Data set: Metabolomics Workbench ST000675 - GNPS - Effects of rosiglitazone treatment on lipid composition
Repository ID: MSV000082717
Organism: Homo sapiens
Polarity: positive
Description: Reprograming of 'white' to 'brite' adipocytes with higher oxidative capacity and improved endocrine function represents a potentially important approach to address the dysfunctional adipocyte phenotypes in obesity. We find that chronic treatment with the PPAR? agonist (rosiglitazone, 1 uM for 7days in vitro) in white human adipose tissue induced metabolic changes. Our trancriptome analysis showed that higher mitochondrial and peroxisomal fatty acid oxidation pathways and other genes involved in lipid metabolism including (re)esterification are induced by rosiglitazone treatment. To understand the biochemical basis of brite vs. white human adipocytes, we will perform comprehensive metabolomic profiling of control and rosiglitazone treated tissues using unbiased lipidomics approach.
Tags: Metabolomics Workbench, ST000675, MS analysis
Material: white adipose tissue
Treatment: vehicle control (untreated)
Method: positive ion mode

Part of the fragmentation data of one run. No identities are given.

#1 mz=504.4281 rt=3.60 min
mz=504.431 int=38
mz=446.371 int=68
mz=446.343 int=9
mz=428.363 int=100
mz=428.331 int=3
mz=337.212 int=8
mz=327.288 int=13
mz=165.090 int=11
mz=145.099 int=4
mz=133.066 int=9
mz=85.085 int=4
mz=59.067 int=5

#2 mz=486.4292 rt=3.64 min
mz=486.434 int=100
mz=88.112 int=39

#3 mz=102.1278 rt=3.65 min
mz=102.129 int=100
mz=74.098 int=6
mz=60.083 int=17
mz=60.048 int=83
mz=58.067 int=8

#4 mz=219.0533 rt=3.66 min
mz=159.031 int=77
mz=159.002 int=19
mz=98.975 int=100

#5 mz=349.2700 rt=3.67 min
mz=349.270 int=100
mz=314.929 int=9
mz=296.912 int=12
mz=286.938 int=2
mz=266.227 int=6
mz=207.147 int=32
mz=191.064 int=2
mz=98.987 int=9
mz=84.088 int=1

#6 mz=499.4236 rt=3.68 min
mz=482.373 int=100
mz=446.230 int=19
mz=373.976 int=18
mz=345.942 int=56
mz=328.289 int=16
mz=59.066 int=65

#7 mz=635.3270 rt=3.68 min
mz=579.256 int=50
mz=523.202 int=95
mz=219.173 int=100

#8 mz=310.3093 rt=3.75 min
mz=310.311 int=100
mz=293.227 int=3
mz=293.197 int=10
mz=293.177 int=28
mz=275.270 int=2
mz=275.188 int=2
mz=268.179 int=4
mz=265.186 int=5
mz=251.172 int=2
mz=237.110 int=4
mz=227.180 int=5
mz=221.048 int=2
mz=205.091 int=1
mz=193.156 int=2
mz=191.142 int=1
mz=191.105 int=3
mz=183.184 int=1
mz=173.098 int=4
mz=153.051 int=1
mz=152.106 int=1
mz=143.162 int=1
mz=113.038 int=1
mz=101.058 int=3
mz=88.114 int=1
mz=84.082 int=3
mz=69.067 int=2

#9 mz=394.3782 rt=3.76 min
mz=394.377 int=100
mz=377.322 int=36
mz=377.241 int=11
mz=195.124 int=28
mz=152.031 int=26
mz=151.027 int=34
mz=150.027 int=7
mz=149.021 int=26
mz=116.143 int=3
mz=100.115 int=14
mz=89.064 int=4
mz=85.069 int=4
mz=59.065 int=85

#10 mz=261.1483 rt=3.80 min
mz=244.210 int=25
mz=244.125 int=8
mz=244.113 int=8
mz=243.210 int=5
mz=220.056 int=8
mz=219.053 int=10
mz=203.070 int=26
mz=202.108 int=12
mz=201.060 int=37
mz=200.971 int=7
mz=200.052 int=5
mz=177.075 int=5
mz=160.037 int=37
mz=160.001 int=11
mz=159.034 int=37
mz=158.996 int=38
mz=149.129 int=6
mz=141.005 int=34
mz=140.002 int=26
mz=128.066 int=8
mz=115.982 int=4
mz=103.132 int=4
mz=103.088 int=5
mz=99.980 int=32
mz=98.977 int=100
mz=96.957 int=5
mz=79.053 int=5
mz=74.102 int=5

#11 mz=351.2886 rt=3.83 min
mz=351.290 int=100
mz=291.029 int=3
mz=231.058 int=1
mz=209.167 int=4
mz=167.114 int=1
mz=143.154 int=3
mz=128.947 int=2
mz=126.093 int=5
mz=125.073 int=4
mz=108.080 int=1
mz=84.087 int=8
mz=71.088 int=1

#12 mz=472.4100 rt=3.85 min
mz=455.363 int=4
mz=414.270 int=33
mz=413.285 int=9
mz=413.260 int=100
mz=391.328 int=16
mz=301.143 int=12
mz=88.120 int=6
mz=74.105 int=9
mz=59.059 int=5
